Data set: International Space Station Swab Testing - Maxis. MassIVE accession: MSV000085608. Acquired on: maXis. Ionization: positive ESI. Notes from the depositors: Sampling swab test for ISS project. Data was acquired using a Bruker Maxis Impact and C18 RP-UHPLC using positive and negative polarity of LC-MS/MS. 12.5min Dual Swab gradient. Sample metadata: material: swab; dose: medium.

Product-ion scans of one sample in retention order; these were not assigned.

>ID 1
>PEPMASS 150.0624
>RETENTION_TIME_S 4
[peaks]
(105.0334, 100) / (77.0390, 21) / (95.0482, 11) / (106.0367, 9) / (150.0627, 3) / (60.9899, 3)
END

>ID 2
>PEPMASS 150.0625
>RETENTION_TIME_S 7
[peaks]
(105.0335, 100) / (77.0400, 33) / (95.0505, 9) / (106.0391, 7) / (62.9839, 5)
END

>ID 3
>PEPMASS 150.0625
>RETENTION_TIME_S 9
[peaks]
(105.0340, 100) / (77.0399, 15) / (95.0485, 8) / (106.0375, 6) / (150.0644, 3) / (78.0418, 2)
END

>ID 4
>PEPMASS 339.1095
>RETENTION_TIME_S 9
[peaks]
(337.1031, 100) / (105.0346, 15) / (163.0735, 10) / (160.9897, 6) / (178.9993, 6) / (212.9818, 6) / (215.0222, 5)
END

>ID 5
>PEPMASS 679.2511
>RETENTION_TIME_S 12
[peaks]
(365.1360, 100) / (337.1057, 43) / (366.1375, 19) / (226.9496, 16) / (272.9405, 11) / (338.1134, 10) / (90.9785, 7) / (288.9231, 5) / (158.9640, 4) / (367.1317, 4)
END

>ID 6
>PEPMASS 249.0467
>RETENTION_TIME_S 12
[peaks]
(129.0023, 100) / (147.0132, 79) / (143.0175, 69) / (101.0081, 55) / (161.0277, 52) / (119.0184, 48) / (155.0176, 44) / (173.0292, 36) / (131.0187, 35) / (113.0078, 32)
(159.0133, 23) / (82.9974, 21) / (130.0036, 19) / (120.0199, 18)
END

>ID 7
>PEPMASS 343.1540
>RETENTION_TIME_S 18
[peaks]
(105.0336, 100) / (163.0750, 73) / (145.0156, 11) / (163.0280, 10) / (98.9753, 8) / (164.0788, 8) / (106.0355, 7) / (205.0373, 7) / (179.0058, 5) / (201.0374, 5)
(235.0446, 4) / (154.0223, 4) / (235.0924, 3)
END

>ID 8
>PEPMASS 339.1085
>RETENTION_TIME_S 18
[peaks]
(233.0776, 100) / (337.1039, 53) / (163.0266, 34) / (145.0166, 25) / (205.0381, 17) / (181.0385, 17) / (105.0327, 13) / (163.0737, 9) / (179.0010, 9) / (235.0512, 7)
(197.0136, 6) / (100.9945, 6) / (158.9949, 6) / (149.0586, 6)
END

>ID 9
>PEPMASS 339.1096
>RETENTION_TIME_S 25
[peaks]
(337.1051, 100) / (233.0791, 12) / (105.0294, 7) / (100.9933, 6) / (124.9930, 5) / (163.0730, 5)
END

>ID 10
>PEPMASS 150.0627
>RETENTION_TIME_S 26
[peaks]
(105.0336, 100) / (77.0387, 19) / (106.0357, 15) / (95.0503, 8) / (150.0620, 8) / (108.0813, 3)
END

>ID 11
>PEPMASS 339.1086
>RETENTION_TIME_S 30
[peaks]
(337.1031, 100) / (105.0335, 16) / (163.0738, 11) / (231.0510, 6) / (155.0338, 5)
END

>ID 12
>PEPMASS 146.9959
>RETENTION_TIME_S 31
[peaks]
(105.0336, 100) / (77.0391, 20) / (95.0495, 4) / (84.9592, 3) / (128.0504, 3) / (106.0376, 3)
END

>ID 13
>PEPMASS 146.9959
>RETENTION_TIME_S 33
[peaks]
(105.0333, 100) / (77.0385, 15) / (95.0482, 11) / (106.0382, 4)
END

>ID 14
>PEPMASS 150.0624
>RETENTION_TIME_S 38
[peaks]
(105.0333, 100) / (77.0390, 27) / (95.0497, 16) / (106.0358, 11) / (150.0613, 8) / (78.0437, 6) / (81.0325, 5) / (80.9450, 3)
END

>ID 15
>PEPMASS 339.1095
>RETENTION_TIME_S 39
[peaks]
(337.1040, 100) / (105.0328, 22) / (163.0755, 8) / (339.1083, 7) / (233.0829, 7) / (155.0332, 6) / (124.9867, 6) / (183.0293, 5) / (164.9816, 5) / (337.0583, 5)
END

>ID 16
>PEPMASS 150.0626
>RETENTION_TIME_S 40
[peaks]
(105.0336, 100) / (77.0398, 22) / (106.0367, 11) / (95.0490, 11) / (78.0404, 3) / (79.0538, 3)
END

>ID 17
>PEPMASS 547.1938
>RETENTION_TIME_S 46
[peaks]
(337.1044, 100) / (338.1078, 18) / (233.0772, 15) / (339.1100, 3)
END

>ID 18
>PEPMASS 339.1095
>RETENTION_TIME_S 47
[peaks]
(337.1045, 100) / (105.0343, 36) / (215.0225, 14) / (137.0253, 11) / (163.0766, 10) / (233.0830, 8) / (197.0118, 8) / (247.0078, 6) / (232.9884, 5)
END

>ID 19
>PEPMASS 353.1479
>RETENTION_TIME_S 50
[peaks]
(219.0543, 100) / (191.0585, 85) / (237.0632, 50) / (173.0483, 46) / (209.0671, 44) / (115.0051, 29) / (189.0443, 22) / (112.9901, 19) / (171.0304, 19) / (133.0168, 17)
(151.0282, 16) / (157.0835, 14) / (207.0542, 13) / (307.1414, 11)
END

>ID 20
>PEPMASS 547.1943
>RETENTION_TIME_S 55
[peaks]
(337.1044, 100) / (338.1077, 20) / (233.0792, 14) / (234.0836, 4) / (339.1086, 2)
END

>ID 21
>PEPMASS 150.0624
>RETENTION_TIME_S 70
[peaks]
(105.0332, 100) / (77.0390, 20) / (106.0373, 7) / (95.0501, 4) / (60.9901, 3)
END

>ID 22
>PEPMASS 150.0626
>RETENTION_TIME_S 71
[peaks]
(105.0335, 100) / (77.0389, 30) / (95.0481, 11) / (106.0347, 8) / (137.0220, 4) / (96.9968, 4)
END

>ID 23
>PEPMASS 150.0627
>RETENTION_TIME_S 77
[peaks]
(105.0331, 100) / (137.0245, 28) / (125.0186, 16) / (77.0391, 14) / (138.0294, 13) / (106.0363, 8) / (107.0068, 6) / (134.0241, 5) / (95.0492, 4) / (119.0129, 4)
(78.0409, 4) / (109.0044, 4) / (118.0443, 3) / (122.0180, 3)
END

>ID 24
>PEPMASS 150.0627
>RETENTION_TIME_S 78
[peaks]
(105.0329, 100) / (137.0230, 26) / (77.0391, 21) / (125.0172, 12) / (116.0115, 8) / (95.0501, 8) / (106.0356, 8) / (119.0130, 7) / (81.0333, 5) / (138.0294, 5)
(106.0623, 4) / (78.0424, 4) / (71.9526, 3) / (80.0282, 3)
END

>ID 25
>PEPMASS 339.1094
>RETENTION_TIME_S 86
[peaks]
(337.1022, 100) / (181.0824, 55) / (105.0339, 23) / (339.1105, 12) / (163.0740, 9) / (197.0144, 8) / (219.0540, 6) / (183.1028, 6) / (233.0804, 5)
END

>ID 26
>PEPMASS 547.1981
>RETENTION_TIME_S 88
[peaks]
(337.1037, 100) / (338.1078, 19) / (233.0755, 10) / (339.1142, 2) / (285.0647, 2) / (407.0513, 2) / (234.0798, 2)
END

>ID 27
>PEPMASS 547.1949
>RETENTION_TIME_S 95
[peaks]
(337.1040, 100) / (338.1063, 19) / (233.0776, 13) / (339.1088, 6)
END

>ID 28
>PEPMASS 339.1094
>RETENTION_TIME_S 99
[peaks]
(337.1036, 100) / (163.0737, 20) / (105.0341, 13) / (160.9932, 7) / (149.0564, 5)
END

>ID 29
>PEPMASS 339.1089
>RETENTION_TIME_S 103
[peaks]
(337.1047, 100) / (105.0316, 25) / (233.0774, 8) / (215.0261, 7) / (163.0749, 6) / (160.9913, 4)
END

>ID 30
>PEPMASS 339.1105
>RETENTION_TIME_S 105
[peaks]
(337.1029, 100) / (105.0337, 30) / (179.0009, 15) / (215.0204, 11) / (100.9904, 6) / (197.0131, 6) / (267.0500, 5)
END

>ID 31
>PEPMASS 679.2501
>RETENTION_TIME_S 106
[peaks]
(365.1346, 100) / (337.1040, 52) / (366.1379, 24) / (338.1003, 11) / (622.0249, 5)
END

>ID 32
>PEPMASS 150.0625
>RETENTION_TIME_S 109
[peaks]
(105.0339, 100) / (77.0396, 32) / (95.0483, 11) / (127.0057, 5) / (106.0382, 4) / (104.0079, 4) / (110.9752, 4)
END

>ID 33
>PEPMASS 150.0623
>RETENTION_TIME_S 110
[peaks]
(105.0333, 100) / (77.0398, 23) / (95.0495, 13) / (137.0601, 7) / (106.0379, 6) / (80.9921, 4) / (150.0605, 3) / (122.0195, 3) / (122.0386, 3)
END

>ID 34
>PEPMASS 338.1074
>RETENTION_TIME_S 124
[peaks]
(338.1081, 100) / (215.0227, 29) / (179.0004, 23) / (267.0522, 18) / (197.0085, 16) / (223.0937, 16) / (249.0479, 15) / (105.0340, 14) / (160.9918, 12) / (295.0474, 11)
(149.0121, 11)
END

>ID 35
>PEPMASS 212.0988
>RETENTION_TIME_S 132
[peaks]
(105.0333, 100) / (149.0594, 54) / (106.0376, 13) / (95.0485, 7) / (150.0636, 5) / (77.0385, 5)
END

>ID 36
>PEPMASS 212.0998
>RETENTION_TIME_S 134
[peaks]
(105.0335, 100) / (149.0585, 43) / (106.0371, 12) / (77.0389, 7) / (95.0489, 4) / (150.0610, 4) / (90.9036, 3)
END

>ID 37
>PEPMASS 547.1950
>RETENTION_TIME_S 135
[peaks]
(337.1037, 100) / (338.1057, 25) / (233.0778, 17) / (339.1099, 5)
END

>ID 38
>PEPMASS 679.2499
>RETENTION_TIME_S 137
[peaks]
(365.1346, 100) / (337.1044, 59) / (338.1087, 14) / (366.1366, 12) / (622.0157, 5) / (407.0583, 3)
END

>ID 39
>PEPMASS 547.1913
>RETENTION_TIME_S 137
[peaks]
(337.1046, 100) / (338.1086, 18) / (233.0766, 12)
END

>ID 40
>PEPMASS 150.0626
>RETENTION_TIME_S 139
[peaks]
(105.0339, 100) / (106.0369, 13) / (77.0385, 10) / (95.0496, 8) / (81.0344, 7) / (109.0500, 5) / (108.0791, 3) / (99.0040, 3)
END

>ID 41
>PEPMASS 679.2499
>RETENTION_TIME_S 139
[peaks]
(365.1342, 100) / (337.1042, 42) / (366.1353, 24) / (338.1065, 17) / (622.0253, 14) / (233.0756, 5) / (105.0372, 3) / (367.1419, 3)
END

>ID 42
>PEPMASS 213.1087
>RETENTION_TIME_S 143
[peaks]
(105.0333, 100) / (149.0592, 48) / (106.0371, 16) / (150.0621, 6) / (77.0373, 5) / (95.0492, 4) / (213.1096, 4) / (137.0212, 4) / (93.0707, 4) / (84.9595, 4)
(81.0339, 3) / (71.9555, 2)
END

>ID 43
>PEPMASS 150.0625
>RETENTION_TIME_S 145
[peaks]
(105.0335, 100) / (77.0383, 18) / (106.0349, 11) / (95.0489, 10) / (73.0645, 6) / (150.0608, 3)
END

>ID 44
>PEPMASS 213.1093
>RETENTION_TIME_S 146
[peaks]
(105.0336, 100) / (149.0587, 37) / (140.0472, 15) / (106.0365, 13) / (77.0395, 11) / (150.0622, 7) / (125.0227, 7) / (95.0481, 6) / (107.0471, 5) / (123.0432, 5)
(167.0686, 4) / (90.9027, 4) / (135.0804, 4) / (213.1101, 3)
END

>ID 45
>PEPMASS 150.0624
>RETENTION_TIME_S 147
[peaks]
(105.0338, 100) / (77.0394, 15) / (95.0498, 13) / (106.0395, 12) / (78.0442, 7) / (81.0309, 5) / (104.0084, 4) / (78.9979, 4)
END

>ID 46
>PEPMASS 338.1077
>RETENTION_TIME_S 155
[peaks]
(338.1069, 100) / (149.0598, 39) / (197.0133, 24) / (205.0156, 23) / (215.0220, 21) / (241.0394, 21) / (259.0462, 18) / (179.0032, 17)
END

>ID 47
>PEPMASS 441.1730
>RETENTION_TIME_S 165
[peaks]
(233.0771, 100) / (441.1726, 67) / (215.1239, 13) / (234.0826, 11) / (279.1234, 9) / (251.1238, 8) / (160.9908, 6) / (178.9986, 6) / (267.1123, 5) / (261.1091, 5)
(285.0641, 5) / (289.0362, 4)
END

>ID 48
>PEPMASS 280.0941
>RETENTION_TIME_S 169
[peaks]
(124.0868, 100) / (108.0446, 62) / (204.0436, 51) / (156.0111, 46) / (186.0328, 35) / (92.0498, 28) / (213.1134, 20) / (122.0711, 9) / (125.0894, 8) / (95.0607, 6)
(205.0462, 4) / (157.0135, 4) / (109.0475, 4) / (123.0786, 3)
END

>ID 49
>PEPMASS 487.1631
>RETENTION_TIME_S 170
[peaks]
(301.0731, 100) / (209.0780, 40) / (302.0764, 19) / (303.0708, 6) / (210.0809, 4) / (226.0257, 3)
END

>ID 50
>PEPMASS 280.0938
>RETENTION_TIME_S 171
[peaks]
(124.0868, 100) / (108.0445, 62) / (204.0435, 45) / (156.0112, 43) / (186.0328, 29) / (92.0498, 29) / (213.1129, 19) / (122.0712, 8) / (125.0897, 7) / (95.0605, 5)
(109.0479, 5) / (205.0452, 4) / (110.0602, 3) / (123.0781, 3)
END

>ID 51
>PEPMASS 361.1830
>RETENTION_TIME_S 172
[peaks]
(303.1413, 100) / (361.1823, 32) / (163.0747, 26) / (105.0336, 21) / (304.1466, 13) / (164.0784, 6) / (317.0365, 5) / (137.0615, 4) / (215.0180, 4) / (301.0795, 3)
(197.0201, 2) / (303.0655, 2) / (260.1507, 2) / (187.0744, 2)
END

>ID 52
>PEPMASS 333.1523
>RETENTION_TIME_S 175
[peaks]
(149.0598, 100) / (333.1524, 52) / (105.0332, 36) / (150.0633, 14) / (183.0298, 3) / (287.1474, 2) / (160.9902, 2) / (106.0387, 2) / (197.0105, 2) / (331.2056, 2)
END

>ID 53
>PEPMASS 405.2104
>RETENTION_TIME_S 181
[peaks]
(347.1683, 100) / (405.2093, 47) / (348.1730, 15) / (233.0734, 4) / (349.1831, 3)
END

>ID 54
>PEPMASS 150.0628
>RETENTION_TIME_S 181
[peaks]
(105.0337, 100) / (77.0390, 22) / (106.0377, 8) / (95.0500, 8) / (99.0038, 5) / (108.0218, 4) / (91.0546, 3)
END

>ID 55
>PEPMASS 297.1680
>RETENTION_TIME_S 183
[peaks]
(297.1681, 100) / (149.0597, 43) / (131.0494, 19) / (149.0225, 18) / (160.9905, 18) / (145.0637, 17) / (203.0708, 16) / (295.1552, 14) / (121.0653, 11) / (279.1653, 11)
(185.0583, 10) / (215.0261, 9) / (187.0720, 9) / (143.0944, 9)
END

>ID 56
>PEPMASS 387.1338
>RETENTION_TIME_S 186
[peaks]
(231.0542, 100) / (249.0654, 61) / (213.0440, 60) / (195.0327, 20) / (232.0577, 8) / (214.0469, 6) / (250.0682, 5) / (387.1313, 4) / (385.2237, 3) / (193.0376, 3)
(175.0277, 2) / (177.0232, 2) / (196.0356, 2) / (233.0543, 2)
END

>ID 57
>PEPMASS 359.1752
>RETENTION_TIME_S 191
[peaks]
(217.0748, 100) / (235.0854, 94) / (199.0641, 74) / (105.0336, 26) / (163.0757, 21) / (181.0545, 16) / (218.0780, 11) / (233.0714, 10) / (215.0573, 10) / (236.0896, 10)
(200.0688, 9) / (197.0508, 6) / (359.1750, 5) / (164.0800, 4)
END

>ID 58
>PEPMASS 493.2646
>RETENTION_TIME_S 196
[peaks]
(493.2642, 100) / (435.2230, 89) / (281.1357, 26) / (436.2275, 20) / (267.1588, 10) / (279.1391, 8) / (211.0749, 8) / (437.2279, 6) / (283.1519, 5) / (233.0792, 4)
(215.0242, 4) / (249.0719, 4) / (197.0123, 4) / (251.1250, 4)
END

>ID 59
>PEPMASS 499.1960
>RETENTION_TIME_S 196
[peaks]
(499.1955, 100) / (267.1554, 16) / (291.1197, 16) / (261.1087, 13) / (151.0434, 11) / (265.1071, 9) / (233.0750, 7) / (253.1066, 7) / (275.0857, 6) / (337.1463, 6)
(179.0018, 6) / (251.1286, 6) / (345.0820, 5) / (257.0777, 5)
END

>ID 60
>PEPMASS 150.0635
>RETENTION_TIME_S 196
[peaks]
(105.0345, 100) / (77.0397, 28) / (95.0505, 10) / (106.0381, 6) / (150.0656, 5) / (108.0215, 5) / (90.9756, 4) / (91.0573, 4)
END

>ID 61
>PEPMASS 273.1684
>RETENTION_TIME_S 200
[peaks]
(273.1681, 100) / (271.1526, 21) / (149.0598, 4) / (208.1707, 3) / (247.0836, 2) / (119.0847, 2) / (109.0996, 2) / (107.0851, 2) / (125.0612, 1) / (169.0536, 1)
(105.0327, 1) / (181.0596, 1) / (165.0679, 1) / (211.0637, 1)
END

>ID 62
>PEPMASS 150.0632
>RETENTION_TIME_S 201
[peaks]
(105.0339, 100) / (77.0394, 19) / (106.0368, 6) / (95.0506, 5) / (81.0359, 4) / (108.0234, 3)
END

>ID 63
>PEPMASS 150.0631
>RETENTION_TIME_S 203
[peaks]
(105.0339, 100) / (106.0386, 14) / (77.0400, 13) / (78.0423, 6) / (99.0040, 4)
END

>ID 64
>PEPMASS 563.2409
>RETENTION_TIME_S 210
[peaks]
(319.1083, 100) / (301.0974, 78) / (263.0823, 27) / (245.0704, 23) / (320.1123, 14) / (227.0607, 13) / (302.1002, 10) / (563.2404, 8) / (305.1372, 5) / (337.1110, 4)
(267.1577, 4) / (285.1316, 4) / (321.1082, 3) / (246.0732, 2)
END

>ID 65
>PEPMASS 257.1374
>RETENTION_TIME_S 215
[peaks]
(257.1369, 100) / (105.0334, 12) / (207.1395, 10) / (123.0809, 9) / (255.1237, 7) / (163.0738, 7) / (245.0722, 6) / (95.0860, 5) / (227.0570, 5) / (107.0855, 4)
(115.0525, 4) / (95.0483, 4) / (171.0367, 4) / (137.0257, 4)
END

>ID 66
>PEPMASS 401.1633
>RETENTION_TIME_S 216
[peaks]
(211.0949, 100) / (383.1655, 17) / (212.0983, 14) / (337.1614, 11) / (249.0933, 9) / (272.1525, 9) / (229.0924, 8) / (167.0697, 8) / (217.0864, 7) / (355.1710, 7)
(245.0716, 7) / (247.1031, 6) / (231.0846, 6) / (339.1748, 4)
END

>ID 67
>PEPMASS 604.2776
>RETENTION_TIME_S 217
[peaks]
(415.1665, 100) / (263.0818, 58) / (245.0711, 41) / (227.0605, 24) / (416.1705, 20) / (264.0855, 6) / (433.1798, 4) / (281.0930, 4) / (417.1714, 4) / (246.0748, 3)
(228.0635, 2) / (307.1542, 2)
END

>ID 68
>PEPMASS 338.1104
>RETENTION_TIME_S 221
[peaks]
(338.1112, 100) / (336.2168, 90) / (318.2105, 41) / (123.0438, 33) / (249.1505, 30) / (257.1029, 28) / (121.0657, 28) / (164.0416, 27) / (267.1644, 27) / (249.1063, 25)
(263.0824, 24) / (321.2205, 23) / (250.1461, 21) / (209.0517, 20)
END

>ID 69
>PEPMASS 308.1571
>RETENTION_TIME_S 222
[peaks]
(308.1559, 100) / (289.1437, 58) / (133.1031, 33) / (245.0724, 31) / (109.0645, 26) / (169.1021, 22) / (227.0621, 21) / (163.1125, 20) / (107.0858, 17) / (119.0871, 17)
(121.1046, 16) / (124.0051, 16) / (291.1601, 16) / (123.1165, 15)
END

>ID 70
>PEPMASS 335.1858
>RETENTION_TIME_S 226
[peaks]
(230.0717, 100) / (105.0346, 84) / (267.0563, 46) / (197.0140, 39) / (179.0030, 38) / (160.9925, 38) / (285.0670, 36) / (215.0246, 35) / (207.0553, 27) / (249.0453, 26)
(163.0290, 25) / (145.0185, 24) / (149.0609, 23) / (181.0402, 9)
END

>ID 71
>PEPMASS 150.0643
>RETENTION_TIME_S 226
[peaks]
(105.0348, 100) / (77.0401, 23) / (106.0383, 9) / (95.0506, 9) / (150.0642, 2)
END

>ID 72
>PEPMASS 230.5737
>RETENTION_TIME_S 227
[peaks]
(105.0348, 100) / (179.0033, 72) / (160.9925, 71) / (197.0139, 70) / (215.0247, 58) / (149.0611, 41) / (106.0381, 13) / (147.9848, 11) / (184.0062, 10) / (77.0401, 9)
(165.9954, 9) / (150.0647, 9) / (145.0185, 8) / (163.0296, 7)
END

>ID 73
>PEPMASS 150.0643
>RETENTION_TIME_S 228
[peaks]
(105.0349, 100) / (77.0402, 24) / (95.0505, 9) / (106.0382, 8) / (81.0348, 2)
END

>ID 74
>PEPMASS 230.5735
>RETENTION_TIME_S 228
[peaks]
(105.0347, 100) / (197.0142, 71) / (179.0033, 71) / (160.9925, 70) / (215.0246, 58) / (149.0612, 34) / (106.0385, 12) / (165.9952, 11) / (184.0059, 11) / (147.9840, 11)
(77.0403, 10) / (145.0187, 9) / (163.0295, 9) / (180.0065, 7)
END

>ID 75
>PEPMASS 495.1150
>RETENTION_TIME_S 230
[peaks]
(267.0565, 100) / (285.0670, 93) / (215.0244, 43) / (303.0340, 42) / (197.0135, 40) / (249.0451, 39) / (179.0030, 36) / (160.9927, 32) / (285.0223, 20) / (305.0314, 14)
(268.0594, 14) / (286.0701, 11) / (287.0196, 8) / (163.0298, 6)
END

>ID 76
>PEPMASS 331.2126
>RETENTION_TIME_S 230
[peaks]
(331.2122, 100) / (105.0346, 11) / (149.0609, 10) / (329.1966, 7) / (230.0727, 5) / (197.0139, 5) / (215.0243, 5) / (160.9924, 4) / (179.0028, 4) / (285.0674, 3)
(267.0563, 3) / (163.0286, 2) / (145.0191, 2) / (249.0444, 2)
END

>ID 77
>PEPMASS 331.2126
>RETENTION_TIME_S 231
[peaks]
(331.2122, 100) / (329.1957, 12) / (149.0611, 9) / (105.0342, 9) / (197.0140, 4) / (179.0034, 4) / (215.0249, 4) / (230.0716, 3) / (160.9924, 3) / (285.0666, 2)
(267.0570, 2) / (163.0295, 1) / (145.0186, 1) / (207.0547, 1)
END

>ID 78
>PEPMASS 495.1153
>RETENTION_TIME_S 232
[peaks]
(301.0987, 100) / (267.0563, 58) / (283.0884, 55) / (285.0669, 52) / (197.0136, 28) / (303.0334, 27) / (319.1096, 26) / (249.0456, 24) / (215.0245, 20) / (179.0039, 17)
(160.9920, 16) / (302.1020, 14) / (285.0224, 13) / (305.0310, 9)
END

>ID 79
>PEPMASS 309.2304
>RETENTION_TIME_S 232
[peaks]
(105.0348, 100) / (215.0249, 68) / (160.9935, 47) / (197.0143, 47) / (230.0723, 45) / (179.0029, 37) / (285.0683, 29) / (267.0564, 29) / (149.0610, 24) / (249.0459, 24)
(163.0282, 23) / (207.0547, 22) / (145.0172, 17) / (81.0334, 13)
END

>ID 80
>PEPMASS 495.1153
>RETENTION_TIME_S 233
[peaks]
(267.0570, 100) / (285.0673, 100) / (301.0989, 56) / (249.0456, 44) / (215.0249, 42) / (303.0324, 39) / (197.0140, 37) / (179.0027, 34) / (283.0885, 27) / (160.9922, 25)
(285.0226, 16) / (305.0301, 14) / (319.1101, 13) / (268.0594, 11)
END

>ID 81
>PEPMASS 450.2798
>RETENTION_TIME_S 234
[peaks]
(275.0845, 100) / (233.0808, 85) / (257.0710, 59) / (133.0875, 44) / (239.0609, 39) / (89.0602, 37) / (241.1427, 27) / (221.0486, 19) / (215.0251, 18) / (239.1276, 15)
(179.0006, 15) / (285.0664, 15) / (238.1429, 15) / (102.0662, 15)
END

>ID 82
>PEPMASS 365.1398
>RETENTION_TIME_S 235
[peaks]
(251.1269, 100) / (197.0141, 34) / (215.0254, 30) / (349.2020, 27) / (365.1414, 26) / (179.0025, 21) / (160.9917, 16) / (293.1372, 12) / (309.1703, 12) / (233.1177, 12)
(363.1847, 11) / (252.1298, 10) / (291.1575, 8) / (234.1230, 7)
END

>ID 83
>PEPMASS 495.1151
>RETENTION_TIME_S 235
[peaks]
(267.0563, 100) / (285.0672, 84) / (249.0452, 51) / (303.0337, 42) / (215.0253, 37) / (301.0988, 36) / (197.0133, 31) / (179.0040, 29) / (160.9931, 26) / (285.0231, 14)
(233.0802, 13) / (283.0873, 13) / (305.0296, 13) / (268.0567, 9)
END

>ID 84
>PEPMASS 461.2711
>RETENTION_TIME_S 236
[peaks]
(233.0804, 100) / (249.1476, 26) / (234.0809, 11) / (251.1627, 8) / (251.1276, 6) / (105.0362, 6) / (285.0687, 6) / (215.0258, 4) / (249.1117, 4) / (301.0967, 3)
(197.0138, 3) / (89.0599, 3) / (267.0550, 3) / (253.1369, 3)
END

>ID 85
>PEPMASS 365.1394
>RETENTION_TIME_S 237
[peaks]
(251.1283, 100) / (349.2033, 44) / (365.1384, 44) / (160.9912, 23) / (197.0136, 21) / (309.1658, 19) / (215.0248, 19) / (363.1832, 17) / (293.1400, 16) / (179.0044, 15)
(252.1310, 15) / (347.1855, 12) / (291.1589, 11) / (350.2333, 10)
END

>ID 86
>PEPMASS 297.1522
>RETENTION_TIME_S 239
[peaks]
(211.0774, 100) / (179.0028, 64) / (215.0239, 55) / (197.0132, 49) / (105.0339, 44) / (160.9912, 34) / (295.1518, 31) / (149.0618, 17) / (199.0792, 14) / (133.0692, 14)
(225.0932, 13) / (183.0877, 13) / (107.0496, 12) / (132.0581, 12)
END

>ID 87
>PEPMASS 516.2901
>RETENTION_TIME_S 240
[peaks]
(516.2887, 100) / (305.1393, 20) / (513.2776, 9) / (514.2868, 8) / (513.7797, 7) / (133.0874, 7) / (303.1238, 6) / (277.1040, 5) / (144.0782, 5) / (233.0793, 5)
(307.1897, 4) / (307.1497, 4) / (306.1402, 4) / (89.0612, 4)
END

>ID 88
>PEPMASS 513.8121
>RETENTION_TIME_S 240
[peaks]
(305.1396, 100) / (133.0869, 46) / (303.1213, 33) / (233.0818, 32) / (89.0612, 22) / (177.1124, 19) / (249.1514, 13) / (306.1424, 12) / (511.2886, 12) / (267.0567, 11)
(303.0308, 11) / (197.0147, 10) / (277.1041, 10) / (144.0780, 9)
END

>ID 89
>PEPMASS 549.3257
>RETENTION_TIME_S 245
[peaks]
(337.1089, 100) / (338.1126, 20) / (233.0811, 17) / (133.0869, 7) / (89.0606, 6) / (365.1400, 4) / (177.1136, 4) / (339.1185, 3)
END

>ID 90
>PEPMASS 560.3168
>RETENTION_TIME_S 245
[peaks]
(560.3159, 100) / (337.1075, 27) / (133.0872, 10) / (557.3077, 10) / (351.2195, 9) / (349.2057, 8) / (233.0792, 8) / (557.8074, 6) / (335.1874, 6) / (177.1132, 6)
(349.1630, 6) / (351.1812, 6) / (261.1048, 5) / (89.0606, 5)
END

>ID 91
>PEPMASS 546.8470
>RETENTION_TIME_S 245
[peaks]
(337.1083, 100) / (338.1113, 19) / (233.0812, 16) / (335.1856, 7) / (133.0877, 4) / (89.0615, 3) / (234.0840, 3) / (339.1142, 3) / (545.2998, 2)
END
